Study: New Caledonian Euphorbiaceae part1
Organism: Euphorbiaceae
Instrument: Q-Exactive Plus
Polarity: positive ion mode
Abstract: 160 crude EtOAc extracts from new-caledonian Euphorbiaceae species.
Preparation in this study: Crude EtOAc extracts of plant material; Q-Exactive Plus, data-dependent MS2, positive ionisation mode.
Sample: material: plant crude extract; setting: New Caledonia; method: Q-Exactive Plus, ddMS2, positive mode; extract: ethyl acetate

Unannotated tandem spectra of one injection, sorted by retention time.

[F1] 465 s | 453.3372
tall, > 50 %:
95.0862; 109.1017; 119.0860; 133.1015; 203.1799
medium, 10–50 %:
69.0706; 81.0705; 93.0705; 107.0861; 111.1174; 121.1016; 123.1173; 135.1172; 147.1175; 161.1329; 177.1641; 179.1071; 191.1799; 297.1862; 315.1963; 435.3275; 453.3366

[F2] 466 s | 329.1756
tall, > 50 %:
63.9855; 195.1178; 223.1127; 227.1075; 241.1232; 265.1589
medium, 10–50 %:
81.0705; 93.0704; 95.0861; 105.0703; 107.0861; 109.1018; 119.0860; 121.1016; 145.1013; 185.1332; 199.1122; 201.0917; 253.1225; 283.1700; 293.1527; 311.1651

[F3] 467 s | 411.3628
tall, > 50 %:
81.0705; 411.3627
medium, 10–50 %:
95.0860; 107.0495; 109.1015; 157.1013
short, ≤ 10 %:
57.0707; 69.0705; 71.0862; 83.0861; 85.1017; 93.0704; 97.1016; 107.0859; 121.1014; 123.1170; 133.1014; 135.1169; 145.1013; 149.1325; 159.1169; 163.1483

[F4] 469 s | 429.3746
tall, > 50 %:
69.0706; 81.0706; 95.0861; 109.1017; 429.3732
medium, 10–50 %:
57.0707; 71.0862; 83.0861; 85.1018; 97.1017; 107.0860; 119.0859; 121.1016; 123.1172; 133.1014; 135.1171; 157.1015; 159.1173; 165.0914; 175.1121; 311.2956; 411.3633

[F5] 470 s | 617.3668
tall, > 50 %:
221.0425; 371.1473
medium, 10–50 %:
201.0890; 222.0490; 239.0531; 299.1262; 372.1509; 389.1562
short, ≤ 10 %:
81.0705; 95.0861; 109.1016; 173.0942; 191.0323; 192.0396; 193.0476; 251.0737; 283.1696; 291.1209; 387.1770; 388.1824; 390.1608; 429.2981

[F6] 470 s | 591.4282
tall, > 50 %:
411.3656
medium, 10–50 %:
81.0710; 283.1714; 284.1746; 412.3689
short, ≤ 10 %:
57.0710; 63.9119; 69.0711; 71.0867; 85.1023; 93.0710; 95.0866; 107.0503; 107.0866; 109.1023; 121.1021; 123.1179; 135.1179; 145.1024; 157.1023; 163.1495; 393.3536

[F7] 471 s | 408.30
tall, > 50 %:
69.0711
medium, 10–50 %:
57.0710; 81.0710; 83.0867; 95.0867; 97.0660; 109.1023; 183.1183; 227.1448; 255.1408; 268.1842; 365.2871; 408.3011
short, ≤ 10 %:
63.9804; 121.1024; 137.1335; 173.1337; 185.1339; 228.1507; 254.1684; 283.1710; 366.2906

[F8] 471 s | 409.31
tall, > 50 %:
69.0711
medium, 10–50 %:
57.0711; 81.0711; 83.0867; 95.0867; 109.1023
short, ≤ 10 %:
55.0554; 64.0210; 70.0744; 107.0868; 121.1025; 123.1180; 125.1337; 135.1181; 137.1337; 155.0871; 171.1182; 173.0978; 183.1185; 228.1486; 256.1443; 366.2907

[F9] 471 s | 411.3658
tall, > 50 %:
81.0711; 95.0867; 137.1336
medium, 10–50 %:
57.0710; 69.0710; 83.0867; 85.0659; 93.0711; 107.0867; 109.1023; 119.0867; 121.1023; 123.1180; 133.1023; 135.1180; 147.1180; 149.1337; 159.1181; 161.1339; 163.1494; 191.1811; 411.3672

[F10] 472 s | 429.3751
tall, > 50 %:
95.0864; 109.1020; 121.1019; 135.1175; 163.1488; 191.1804
medium, 10–50 %:
71.0501; 81.0708; 93.0708; 107.0864; 113.0969; 119.0863; 123.1176; 133.1018; 137.1331; 147.1175; 149.1331; 161.1332; 175.1491; 177.1647; 189.1648; 203.1802

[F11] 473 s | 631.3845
tall, > 50 %:
403.1744
medium, 10–50 %:
385.1637; 404.1775
short, ≤ 10 %:
313.1413; 386.1677

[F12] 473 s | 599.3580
tall, > 50 %:
371.1468
medium, 10–50 %:
309.1463; 353.1362; 369.1314; 370.1344; 372.1506
short, ≤ 10 %:
57.0705; 81.0706; 83.0860; 89.0602; 95.0859; 109.1018; 285.1456; 307.1309; 325.1412; 326.1451; 327.1556; 354.1392

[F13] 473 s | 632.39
tall, > 50 %:
403.1733
medium, 10–50 %:
385.1627; 404.1767
short, ≤ 10 %:
269.1534; 313.1413; 386.1662; 405.1800

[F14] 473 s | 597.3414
tall, > 50 %:
369.1314
medium, 10–50 %:
256.1064; 325.1421; 351.1213; 370.1348
short, ≤ 10 %:
307.1312

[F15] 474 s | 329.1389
tall, > 50 %:
223.1124
medium, 10–50 %:
63.9924; 195.1176; 199.1125; 224.1168; 237.1283; 241.1229; 265.1232; 269.1184; 269.1507; 270.1570
short, ≤ 10 %:
85.0294; 155.0857; 165.0704; 167.0860; 171.0812; 180.0944; 181.1017; 199.0764; 227.1075; 255.1389; 283.1331

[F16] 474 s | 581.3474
tall, > 50 %:
353.1371
medium, 10–50 %:
309.1467; 354.1402
short, ≤ 10 %:
57.0708; 69.0707; 81.0706; 95.0863; 109.1020; 171.1175; 241.1598; 269.1536; 282.2807; 291.1385

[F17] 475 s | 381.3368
tall, > 50 %:
57.0706; 67.0549; 69.0705; 81.0704; 83.0860; 95.0859
medium, 10–50 %:
55.0550; 71.0862; 79.0548; 85.1017; 93.0703; 97.0652; 97.1016; 107.0859; 109.1015; 111.0807; 111.1171; 121.1014; 123.1170; 135.1169; 149.1324
short, ≤ 10 %:
163.1479

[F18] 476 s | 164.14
tall, > 50 %:
113.9638; 164.1432
medium, 10–50 %:
72.9376; 131.9741
short, ≤ 10 %:
90.9480; 99.9482; 114.9667; 133.9534; 154.9903

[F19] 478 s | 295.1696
tall, > 50 %:
57.0705; 67.0548; 69.0705; 81.0704; 93.0702; 95.0859; 133.1014; 188.1195; 225.1267; 277.1583; 295.1689
medium, 10–50 %:
71.0861; 79.0547; 83.0860; 97.1017; 105.0699; 107.0856; 109.1015; 121.1013; 185.1320; 211.1112; 267.1741

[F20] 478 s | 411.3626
tall, > 50 %:
81.0705; 95.0860; 109.1015
medium, 10–50 %:
57.0706; 69.0705; 71.0862; 83.0862; 93.0704; 97.1017; 105.0703; 107.0859; 121.1015; 123.1170; 133.1013; 135.1170; 137.1326; 145.1012; 147.1170; 149.1325; 157.1012; 159.1169; 411.3645

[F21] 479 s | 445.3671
tall, > 50 %:
57.0704; 69.0703; 81.0703; 83.0859; 95.0858; 109.1012; 173.0958; 191.1061; 445.3658
medium, 10–50 %:
71.0860; 85.1015; 97.1012; 107.0855; 111.1168; 121.1010; 123.1167; 135.1166; 145.1009; 175.1113; 177.0902; 287.1997; 427.3572

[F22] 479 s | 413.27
tall, > 50 %:
55.0549; 69.0705; 81.0703; 83.0860; 95.0859; 153.0181; 413.2692
medium, 10–50 %:
57.0706; 97.1015; 107.0856; 109.1013; 121.1015; 133.1012; 135.1168; 147.1167; 159.1167; 205.0494; 289.1431; 303.1591; 317.1754; 329.1751; 343.1908

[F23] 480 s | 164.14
tall, > 50 %:
113.9638; 164.1432
medium, 10–50 %:
72.9376; 131.9742
short, ≤ 10 %:
90.9480; 99.9482; 107.0858; 114.9666; 115.9430; 122.0713; 135.1039; 154.9902

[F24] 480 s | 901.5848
tall, > 50 %:
561.2492; 563.2656
medium, 10–50 %:
491.2441; 517.2604; 560.2421; 562.2534; 564.2704; 573.2499; 577.2808; 591.2595; 622.2792; 623.2866
short, ≤ 10 %:
486.2424; 516.2508; 519.2777; 531.2392; 533.2510; 546.2656; 574.2523; 578.2866; 605.2748; 624.2901

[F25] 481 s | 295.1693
tall, > 50 %:
69.0706; 81.0706; 188.1199; 267.1743; 277.1588; 295.1697
medium, 10–50 %:
57.0707; 63.9916; 67.0550; 79.0550; 83.0862; 93.0705; 95.0860; 105.0703; 107.0861; 133.1015; 183.1170; 185.1328; 197.1329; 207.1173; 211.1122; 225.1274

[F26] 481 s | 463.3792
tall, > 50 %:
177.0914
medium, 10–50 %:
57.0707; 69.0706; 71.0862; 81.0706; 83.0861; 85.1020; 95.0861; 97.1017; 107.0861; 109.1018; 137.0600; 139.0755; 151.0757; 165.0547; 165.0913; 167.0708; 179.0703; 399.3628; 403.3581; 417.3743; 445.3680

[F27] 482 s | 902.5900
tall, > 50 %:
561.2497; 562.2540
medium, 10–50 %:
517.2601; 560.2426; 563.2655; 564.2700; 573.2507; 574.2546; 577.2821; 578.2858; 591.2609; 622.2801; 623.2867; 624.2916
short, ≤ 10 %:
486.2437; 491.2458; 516.2530; 519.2786; 531.2409; 546.2643; 579.2943; 592.2640

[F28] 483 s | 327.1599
tall, > 50 %:
268.1462; 269.1535; 281.1537
medium, 10–50 %:
57.0707; 69.0342; 69.0707; 183.1173; 211.0760; 211.1119; 225.0914; 235.1481; 239.1071; 241.0859; 251.1426; 253.1227; 253.1590; 255.1386; 263.1435; 267.1380; 297.1487; 309.1488; 327.1595

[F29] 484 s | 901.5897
tall, > 50 %:
561.2521; 563.2683
medium, 10–50 %:
491.2465; 517.2626; 560.2449; 562.2556; 564.2720; 573.2521; 577.2838; 591.2631; 622.2814; 623.2896
short, ≤ 10 %:
486.2457; 516.2538; 519.2787; 531.2406; 533.2557; 546.2659; 574.2561; 578.2890; 579.2989; 624.2946

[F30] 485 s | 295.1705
tall, > 50 %:
67.0550; 69.0706; 95.0861; 188.1199; 267.1746; 277.1589; 295.1697
medium, 10–50 %:
55.0550; 57.0707; 79.0549; 81.0705; 93.0704; 107.0861; 109.1014; 121.1014; 133.1014; 145.1012; 185.1327; 207.1172; 211.1124; 225.1279; 262.1357

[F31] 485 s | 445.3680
tall, > 50 %:
57.0706; 69.0705; 71.0862; 81.0704; 83.0861; 85.1017; 95.0860; 97.1015; 107.0859; 109.1015
medium, 10–50 %:
55.0550; 93.0704; 111.1170; 121.1012; 123.0807; 123.1171; 133.1013; 135.1170; 145.1013; 147.1167; 149.1324; 159.1170

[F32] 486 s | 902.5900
tall, > 50 %:
561.2492; 562.2531; 563.2648
medium, 10–50 %:
517.2603; 560.2421; 564.2689; 573.2499; 574.2529; 577.2815; 578.2847; 591.2606; 622.2791; 623.2856; 624.2902
short, ≤ 10 %:
486.2415; 491.2458; 516.2513; 519.2769; 531.2398; 533.2547; 579.2925; 592.2636

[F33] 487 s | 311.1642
tall, > 50 %:
237.1636; 250.1351; 265.1586
medium, 10–50 %:
69.0341; 69.0705; 98.0969; 143.0855; 145.1011; 169.1011; 171.1169; 195.1168; 209.0963; 223.1116; 235.1117; 237.1284; 247.1483; 249.1273; 251.1412; 266.1618; 283.1690; 293.1538; 311.1641

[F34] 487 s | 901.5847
tall, > 50 %:
561.2495; 563.2654
medium, 10–50 %:
517.2610; 560.2419; 562.2533; 564.2687; 573.2498; 577.2812; 591.2605; 622.2786; 623.2865
short, ≤ 10 %:
486.2431; 487.2150; 491.2439; 516.2523; 519.2772; 531.2392; 533.2531; 546.2620; 574.2521; 578.2862; 624.2914

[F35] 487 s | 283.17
tall, > 50 %:
57.0706; 69.0705; 83.0860; 95.0859; 97.1015; 221.1322; 237.1633; 265.1586; 283.1690
medium, 10–50 %:
55.0549; 67.0549; 71.0861; 81.0704; 100.0761; 111.1172; 135.1169; 193.1011; 195.1168; 209.0961; 222.1399; 223.1115; 250.1350

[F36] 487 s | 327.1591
tall, > 50 %:
211.1118; 281.1534; 309.1484
medium, 10–50 %:
95.0860; 133.1014; 183.1170; 193.1011; 195.1167; 197.0957; 223.1118; 225.0908; 235.1479; 239.1066; 253.1585; 263.1424; 265.1579; 267.1023; 268.1451; 285.1121; 291.1380; 310.1540; 327.1594

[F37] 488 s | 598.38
tall, > 50 %:
351.1579; 369.1686
medium, 10–50 %:
352.1615; 370.1720
short, ≤ 10 %:
81.0707; 91.0551; 95.0863; 159.0803; 223.1124; 231.1389; 265.1598; 311.1646; 323.1624; 324.1659; 333.1466; 506.5652

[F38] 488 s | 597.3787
tall, > 50 %:
351.1569; 369.1674
medium, 10–50 %:
370.1710
short, ≤ 10 %:
231.1376; 265.1588; 323.1617; 352.1601

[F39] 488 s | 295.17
tall, > 50 %:
133.1013; 207.1169; 224.1162; 225.1280; 267.1736; 277.1588; 295.1688
medium, 10–50 %:
69.0706; 81.0704; 105.0702; 169.1012; 181.1002; 183.1170; 188.1197; 195.1169; 196.1203; 197.0960; 209.0960; 211.1119; 235.1122; 236.1155; 266.1626

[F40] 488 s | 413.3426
tall, > 50 %:
81.0704; 135.1169
medium, 10–50 %:
57.0706; 69.0705; 71.0861; 83.0861; 85.1017; 93.0703; 95.0860; 97.1015; 107.0859; 109.1015; 121.1013; 123.1171; 149.1324; 163.1481; 177.1638; 275.2734
short, ≤ 10 %:
67.0549; 79.0549; 111.1171; 133.1013

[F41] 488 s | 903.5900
tall, > 50 %:
561.2478; 562.2526; 563.2604; 564.2687
medium, 10–50 %:
517.2578; 518.2647; 560.2413; 565.2714; 573.2501; 574.2532; 577.2813; 578.2842; 579.2896; 592.2638; 623.2845; 624.2892; 625.2921
short, ≤ 10 %:
487.2421; 491.2439; 492.2486; 532.2425; 575.2557

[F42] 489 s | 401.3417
tall, > 50 %:
291.2682
medium, 10–50 %:
283.2629; 292.2718
short, ≤ 10 %:
57.0706; 69.0705; 71.0861; 81.0703; 83.0860; 85.1017; 93.0701; 95.0859; 97.1016; 107.0857; 109.0650; 109.1016; 119.0855; 123.1170; 133.1012; 135.1168; 137.0959; 151.1116; 161.1326

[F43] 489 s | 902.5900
tall, > 50 %:
561.2484; 562.2523; 563.2639
medium, 10–50 %:
517.2586; 560.2415; 564.2684; 573.2493; 574.2529; 577.2807; 578.2846; 591.2596; 622.2784; 623.2851; 624.2892
short, ≤ 10 %:
486.2418; 491.2435; 516.2504; 519.2761; 531.2388; 533.2516; 546.2626; 592.2627

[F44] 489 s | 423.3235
tall, > 50 %:
423.3220
medium, 10–50 %:
69.0704; 81.0703; 95.0858; 107.0857; 109.1014; 121.1012; 123.1168
short, ≤ 10 %:
83.0859; 93.0703; 97.1013; 119.0856; 133.1010; 135.1168; 137.1322; 147.1164; 149.1324; 159.1165; 161.1323; 173.1320; 175.1474; 189.1636

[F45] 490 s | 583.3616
tall, > 50 %:
337.1414; 355.1518
medium, 10–50 %:
256.1073; 319.1306; 338.1446
short, ≤ 10 %:
176.0443; 217.1224; 227.1436; 240.1127; 251.1437; 257.1121; 269.1529; 296.1655; 297.1479; 306.1231; 307.1292; 309.1458; 314.1749; 320.1333; 325.1415; 327.1574; 356.1549

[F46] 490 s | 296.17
tall, > 50 %:
155.0857; 169.1016; 183.1171; 197.0963; 197.1327; 207.1171; 209.0965; 210.1037; 211.1116; 225.1272; 267.1746; 277.1589; 296.1734
medium, 10–50 %:
143.0859; 171.1172; 181.1012; 185.1329; 193.1013; 223.1120; 225.0921; 237.1275; 247.1121

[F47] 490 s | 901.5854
tall, > 50 %:
561.2508; 563.2668
medium, 10–50 %:
517.2617; 560.2435; 562.2545; 564.2698; 573.2511; 577.2825; 591.2624; 622.2806; 623.2877
short, ≤ 10 %:
486.2422; 491.2452; 516.2535; 519.2766; 531.2401; 533.2552; 546.2654; 574.2540; 578.2880; 605.2778; 624.2928

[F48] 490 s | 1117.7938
tall, > 50 %:
295.1699
medium, 10–50 %:
197.1330; 207.1172; 211.1124; 225.1277; 239.1076; 239.1798; 249.1645; 267.1749; 277.1593; 296.1738
short, ≤ 10 %:
183.1175; 197.0966; 209.0966; 223.1121; 225.0932; 235.1121; 237.1641; 253.1229; 253.1593; 262.1355; 265.1591

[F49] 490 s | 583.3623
tall, > 50 %:
337.1419; 355.1526
medium, 10–50 %:
256.1078; 319.1313; 338.1454; 356.1552
short, ≤ 10 %:
125.0965; 133.1015; 209.1333; 226.1593; 227.1440; 257.1125; 264.1139; 268.1710; 269.1542; 279.1382; 296.1653; 306.1244; 307.1292; 314.1760; 320.1349; 325.1424

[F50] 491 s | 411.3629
tall, > 50 %:
69.0705; 81.0704; 83.0860; 95.0859; 109.1014; 411.3628
medium, 10–50 %:
55.0549; 57.0706; 71.0861; 93.0703; 97.1015; 105.0702; 107.0858; 119.0857; 121.1013; 123.1169; 133.1011; 135.1169; 145.1012; 147.1169; 149.1324; 163.1480

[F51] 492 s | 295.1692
tall, > 50 %:
211.1116; 295.1691
medium, 10–50 %:
69.0705; 145.1012; 169.1014; 181.1012; 183.1168; 185.1326; 193.1012; 197.0965; 197.1326; 207.1170; 209.0965; 210.1030; 225.1272; 237.1275; 239.1783; 247.1110; 252.1513; 262.1351; 267.1747; 277.1591

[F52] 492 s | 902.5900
tall, > 50 %:
561.2488; 562.2528; 563.2643
medium, 10–50 %:
517.2592; 560.2420; 564.2688; 573.2497; 574.2527; 577.2814; 578.2852; 591.2595; 622.2786; 623.2852; 624.2897
short, ≤ 10 %:
486.2422; 491.2438; 516.2518; 519.2755; 531.2390; 533.2528; 546.2619; 592.2637

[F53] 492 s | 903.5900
tall, > 50 %:
561.2479; 562.2526; 563.2608; 564.2683
medium, 10–50 %:
517.2578; 518.2640; 560.2411; 565.2718; 573.2496; 574.2531; 578.2845; 592.2633; 623.2841; 624.2891; 625.2919
short, ≤ 10 %:
492.2475; 516.2511; 519.2741; 520.2798; 532.2431; 577.2820; 579.2894

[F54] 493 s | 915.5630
tall, > 50 %:
549.2495
medium, 10–50 %:
550.2524; 577.2441; 608.2646; 609.2694
short, ≤ 10 %:
69.0704; 83.0860; 476.2165; 521.2588; 531.2374; 532.2423; 533.2569; 548.2401; 559.2333; 576.2356; 578.2483; 581.2724; 591.2589; 592.2692; 593.2748; 610.2713; 637.2669

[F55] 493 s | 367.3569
tall, > 50 %:
57.0705; 69.0704; 71.0861; 83.0859; 95.0858
medium, 10–50 %:
55.0549; 67.0548; 81.0703; 85.1016; 93.0703; 97.0651; 97.1014; 107.0858; 109.1013; 111.0804; 111.1170; 121.1012; 123.1169; 125.0961; 135.1168; 149.1323; 163.1479

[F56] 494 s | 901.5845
tall, > 50 %:
561.2503; 563.2662
medium, 10–50 %:
517.2610; 560.2430; 562.2545; 564.2701; 573.2506; 577.2816; 591.2611; 622.2798; 623.2872
short, ≤ 10 %:
486.2439; 487.2162; 491.2445; 516.2526; 519.2768; 531.2392; 533.2524; 546.2642; 574.2531; 578.2880; 624.2910

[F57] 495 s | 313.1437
tall, > 50 %:
225.1271
medium, 10–50 %:
57.0706; 71.0862; 95.0857; 155.0852; 181.1005; 183.0807; 183.1166; 193.1010; 195.1013; 195.1153; 197.0964; 197.1322; 207.1162; 208.1241; 221.1330; 243.1377; 253.1224; 256.2631; 267.1378; 267.1742; 295.1330

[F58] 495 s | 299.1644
tall, > 50 %:
175.0753; 211.1115; 225.1271; 299.1641
medium, 10–50 %:
64.0686; 67.0548; 109.1014; 145.0647; 159.0802; 171.0802; 183.1167; 185.0961; 189.0543; 197.0962; 199.1117; 212.1166; 213.1270; 223.1110; 239.1417; 253.1582; 257.1534; 281.1528

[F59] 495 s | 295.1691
tall, > 50 %:
67.0549; 69.0705; 81.0705; 95.0860; 133.1012; 225.1272; 267.1741; 277.1588; 295.1698
medium, 10–50 %:
55.0549; 57.0706; 79.0549; 83.0860; 85.1017; 93.0703; 105.0702; 107.0858; 165.1273; 197.1326; 207.1171; 209.0964; 211.1120

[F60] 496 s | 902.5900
tall, > 50 %:
561.2496; 562.2534; 563.2650
medium, 10–50 %:
517.2593; 560.2425; 564.2693; 573.2503; 574.2535; 577.2817; 578.2856; 622.2792; 623.2860; 624.2905
short, ≤ 10 %:
486.2422; 491.2438; 516.2531; 518.2653; 519.2773; 531.2378; 546.2638; 591.2604; 592.2645
